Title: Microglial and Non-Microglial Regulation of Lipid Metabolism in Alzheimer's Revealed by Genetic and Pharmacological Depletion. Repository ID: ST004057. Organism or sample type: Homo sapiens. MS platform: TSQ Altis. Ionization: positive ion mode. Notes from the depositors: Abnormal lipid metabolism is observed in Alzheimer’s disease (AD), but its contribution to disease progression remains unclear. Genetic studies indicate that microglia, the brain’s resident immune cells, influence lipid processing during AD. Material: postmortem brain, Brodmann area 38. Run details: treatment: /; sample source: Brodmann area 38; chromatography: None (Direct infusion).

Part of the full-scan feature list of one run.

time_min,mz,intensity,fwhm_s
5.60,871.5,9.2e5,20
5.60,844.6,8.9e5,20
5.60,855.6,8.8e5,19
5.60,864.6,8.7e5,18
5.60,909.6,8.4e5,22
5.60,961.7,8.4e5,19
5.60,939.6,8.2e5,18
5.60,965.7,8.1e5,19
5.60,928.6,7.9e5,22
5.60,937.6,7.8e5,18
5.60,911.6,7.8e5,20
5.60,954.6,7.6e5,20
5.60,884.6,7.5e5,20
5.60,883.7,7.4e5,21
5.60,919.6,7.0e5,21
5.60,920.7,6.8e5,20
5.60,866.6,6.8e5,19
5.60,951.6,6.8e5,18
5.60,908.6,6.5e5,22
5.60,932.4,6.3e5,22
5.60,959.6,6.2e5,20
5.60,935.7,5.5e5,22
5.60,978.7,4.1e5,39
5.60,869.0,3.9e5,23
5.61,617.4,1.2e7,18
5.61,661.4,1.0e7,18
5.61,633.4,9.1e6,18
5.61,677.4,7.8e6,3
5.61,611.3,6.6e6,19
5.61,680.5,5.4e6,330
5.61,621.3,4.6e6,18
5.61,667.1,4.4e6,18
5.61,629.5,4.3e6,18
5.61,649.4,4.1e6,19
5.61,681.5,3.9e6,320
5.61,669.4,3.8e6,18
5.61,671.5,3.7e6,18
5.61,609.4,3.5e6,19
5.61,674.4,3.4e6,21
5.61,600.5,3.2e6,18
5.61,627.3,3.2e6,20
5.61,625.4,3.1e6,18
5.61,653.5,3.1e6,18
5.61,631.4,3.1e6,19
5.61,624.4,3.0e6,18
5.61,641.4,2.9e6,18
5.61,699.5,2.8e6,18
5.61,694.5,2.8e6,5
5.61,693.5,2.7e6,4
5.61,675.4,2.7e6,3
5.61,601.4,2.7e6,19
5.61,679.5,2.7e6,18
5.61,645.4,2.6e6,18
5.61,656.4,2.5e6,18
5.61,684.3,2.5e6,18
5.61,603.4,2.4e6,20
5.61,712.5,2.4e6,20
5.61,616.5,2.3e6,18
5.61,639.4,2.3e6,18
5.61,610.4,2.3e6,19
5.61,695.6,2.3e6,18
5.61,651.5,2.2e6,18
5.61,692.5,2.2e6,4
5.61,640.4,2.2e6,18
5.61,697.4,2.1e6,18
5.61,626.3,2.1e6,19
5.61,637.4,2.1e6,20
5.61,632.5,2.1e6,18
5.61,787.6,1.9e6,19
5.61,655.4,1.9e6,18
5.61,665.3,1.8e6,20
5.61,780.6,1.8e6,23
5.61,623.5,1.8e6,20
5.61,644.5,1.7e6,19
5.61,770.6,1.6e6,20
5.61,802.6,1.6e6,22
5.61,807.6,1.5e6,20
5.61,772.5,1.4e6,19
5.61,840.5,1.3e6,26
5.61,718.3,1.2e6,22
5.61,821.6,1.2e6,21
5.61,691.8,1.1e6,20
5.61,829.6,9.8e5,20
5.61,851.6,9.4e5,18
5.61,828.7,8.5e5,20
5.61,852.6,8.5e5,21
5.61,670.9,7.7e5,37
5.61,870.5,6.9e5,19
5.61,867.5,6.4e5,18
5.61,949.4,5.3e5,2
5.61,962.6,5.0e5,5
5.62,740.6,6.5e6,20
5.62,738.6,3.4e6,20
5.62,764.5,2.6e6,20
5.62,798.6,2.3e6,22
5.62,792.6,2.1e6,20
5.62,779.6,1.7e6,22
5.62,786.6,1.6e6,19
5.62,814.6,1.4e6,20
5.62,913.7,1.1e6,24
